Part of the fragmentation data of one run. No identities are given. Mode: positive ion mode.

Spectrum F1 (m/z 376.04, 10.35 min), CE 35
mzs: [307.96]
intensities: [100]

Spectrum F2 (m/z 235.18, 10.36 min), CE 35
mzs: [86.09]
intensities: [100]

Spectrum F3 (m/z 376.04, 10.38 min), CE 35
mzs: [307.99]
intensities: [100]

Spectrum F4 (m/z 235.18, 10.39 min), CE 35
mzs: [86.12]
intensities: [100]

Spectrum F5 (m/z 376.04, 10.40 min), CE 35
mzs: [307.97]
intensities: [100]

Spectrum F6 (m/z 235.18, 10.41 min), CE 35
mzs: [86.13]
intensities: [100]

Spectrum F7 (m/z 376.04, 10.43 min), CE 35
mzs: [307.99]
intensities: [100]

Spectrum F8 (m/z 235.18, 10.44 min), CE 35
mzs: [86.10]
intensities: [100]

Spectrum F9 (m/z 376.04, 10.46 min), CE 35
mzs: [307.96]
intensities: [100]

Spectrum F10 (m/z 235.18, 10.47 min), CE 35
mzs: [86.09]
intensities: [100]

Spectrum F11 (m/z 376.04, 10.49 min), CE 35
mzs: [307.97]
intensities: [100]

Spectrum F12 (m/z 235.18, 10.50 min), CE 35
mzs: [86.11]
intensities: [100]

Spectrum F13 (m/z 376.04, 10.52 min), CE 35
mzs: [307.93]
intensities: [100]

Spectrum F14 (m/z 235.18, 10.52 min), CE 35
mzs: [86.12]
intensities: [100]

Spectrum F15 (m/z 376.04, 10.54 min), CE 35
mzs: [307.94]
intensities: [100]

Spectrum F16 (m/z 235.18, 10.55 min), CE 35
mzs: [86.09]
intensities: [100]

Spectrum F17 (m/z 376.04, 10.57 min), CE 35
mzs: [307.97]
intensities: [100]

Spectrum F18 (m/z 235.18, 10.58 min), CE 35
mzs: [86.11]
intensities: [100]

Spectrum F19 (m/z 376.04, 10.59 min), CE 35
mzs: [307.97]
intensities: [100]

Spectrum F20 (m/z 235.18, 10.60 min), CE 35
mzs: [86.10]
intensities: [100]

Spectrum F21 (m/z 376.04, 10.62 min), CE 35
mzs: [308.00]
intensities: [100]

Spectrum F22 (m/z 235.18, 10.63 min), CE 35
mzs: [86.12]
intensities: [100]

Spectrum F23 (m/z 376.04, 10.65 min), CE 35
mzs: [307.94]
intensities: [100]

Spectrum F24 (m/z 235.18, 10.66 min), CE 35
mzs: [86.10]
intensities: [100]

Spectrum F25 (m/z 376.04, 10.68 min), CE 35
mzs: [307.96]
intensities: [100]

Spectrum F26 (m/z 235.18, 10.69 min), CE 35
mzs: [86.09]
intensities: [100]

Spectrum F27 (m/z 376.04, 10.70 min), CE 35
mzs: [307.96]
intensities: [100]

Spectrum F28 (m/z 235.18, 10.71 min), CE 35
mzs: [86.10]
intensities: [100]

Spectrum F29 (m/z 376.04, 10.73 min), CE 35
mzs: [307.95]
intensities: [100]

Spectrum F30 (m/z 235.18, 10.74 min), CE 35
mzs: [86.13]
intensities: [100]

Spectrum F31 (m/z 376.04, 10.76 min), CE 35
mzs: [307.96]
intensities: [100]

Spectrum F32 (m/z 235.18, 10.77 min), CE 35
mzs: [86.11]
intensities: [100]

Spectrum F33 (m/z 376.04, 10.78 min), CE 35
mzs: [307.95]
intensities: [100]

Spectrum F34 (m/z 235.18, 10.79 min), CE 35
mzs: [86.09]
intensities: [100]

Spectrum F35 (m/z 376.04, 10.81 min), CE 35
mzs: [307.99]
intensities: [100]

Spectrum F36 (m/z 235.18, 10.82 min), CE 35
mzs: [86.11]
intensities: [100]

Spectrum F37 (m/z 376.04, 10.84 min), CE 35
mzs: [308.00]
intensities: [100]

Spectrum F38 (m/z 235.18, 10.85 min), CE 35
mzs: [86.10]
intensities: [100]

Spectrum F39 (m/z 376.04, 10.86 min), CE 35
mzs: [307.97]
intensities: [100]

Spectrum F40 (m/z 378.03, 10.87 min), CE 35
mzs: [309.96]
intensities: [100]

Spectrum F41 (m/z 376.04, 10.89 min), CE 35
mzs: [307.97]
intensities: [100]

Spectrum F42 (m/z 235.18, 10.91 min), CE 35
mzs: [86.10]
intensities: [100]

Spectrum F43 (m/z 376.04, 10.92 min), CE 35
mzs: [307.97]
intensities: [100]

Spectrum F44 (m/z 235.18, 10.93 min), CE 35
mzs: [86.11]
intensities: [100]

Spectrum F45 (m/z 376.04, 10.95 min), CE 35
mzs: [307.99]
intensities: [100]

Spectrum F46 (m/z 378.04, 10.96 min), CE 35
mzs: [309.94]
intensities: [100]

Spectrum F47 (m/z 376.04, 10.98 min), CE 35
mzs: [307.95]
intensities: [100]

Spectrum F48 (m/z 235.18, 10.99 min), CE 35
mzs: [86.12]
intensities: [100]

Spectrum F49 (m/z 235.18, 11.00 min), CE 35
mzs: [86.09]
intensities: [100]

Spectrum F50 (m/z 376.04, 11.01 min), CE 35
mzs: [307.99]
intensities: [100]

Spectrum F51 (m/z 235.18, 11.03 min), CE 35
mzs: [86.10]
intensities: [100]

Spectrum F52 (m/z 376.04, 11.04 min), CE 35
mzs: [307.97]
intensities: [100]

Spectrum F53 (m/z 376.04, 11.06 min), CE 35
mzs: [307.99]
intensities: [100]

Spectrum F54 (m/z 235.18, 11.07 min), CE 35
mzs: [86.11]
intensities: [100]

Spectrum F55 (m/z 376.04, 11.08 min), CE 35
mzs: [307.97]
intensities: [100]

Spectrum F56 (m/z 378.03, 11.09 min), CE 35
mzs: [309.94]
intensities: [100]

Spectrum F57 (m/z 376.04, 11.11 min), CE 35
mzs: [307.97]
intensities: [100]

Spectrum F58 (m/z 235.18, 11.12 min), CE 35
mzs: [86.11]
intensities: [100]

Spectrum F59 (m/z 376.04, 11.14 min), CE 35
mzs: [307.97]
intensities: [100]

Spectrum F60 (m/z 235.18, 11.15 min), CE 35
mzs: [86.09]
intensities: [100]

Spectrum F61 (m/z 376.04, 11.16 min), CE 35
mzs: [307.97]
intensities: [100]

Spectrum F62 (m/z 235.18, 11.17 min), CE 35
mzs: [86.09]
intensities: [100]

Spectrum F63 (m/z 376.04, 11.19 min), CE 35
mzs: [307.97]
intensities: [100]

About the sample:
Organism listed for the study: Hevea brasiliensis
Acquired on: LTQ-FT (Thermo Fisher Scientific)
Run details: isolate: KDRI2022_MSR1_SSP002; organism: Hevea brasiliensis; tissue: leaf
Dataset: Hevea brasiliensis leaf metabolite analysis
Repository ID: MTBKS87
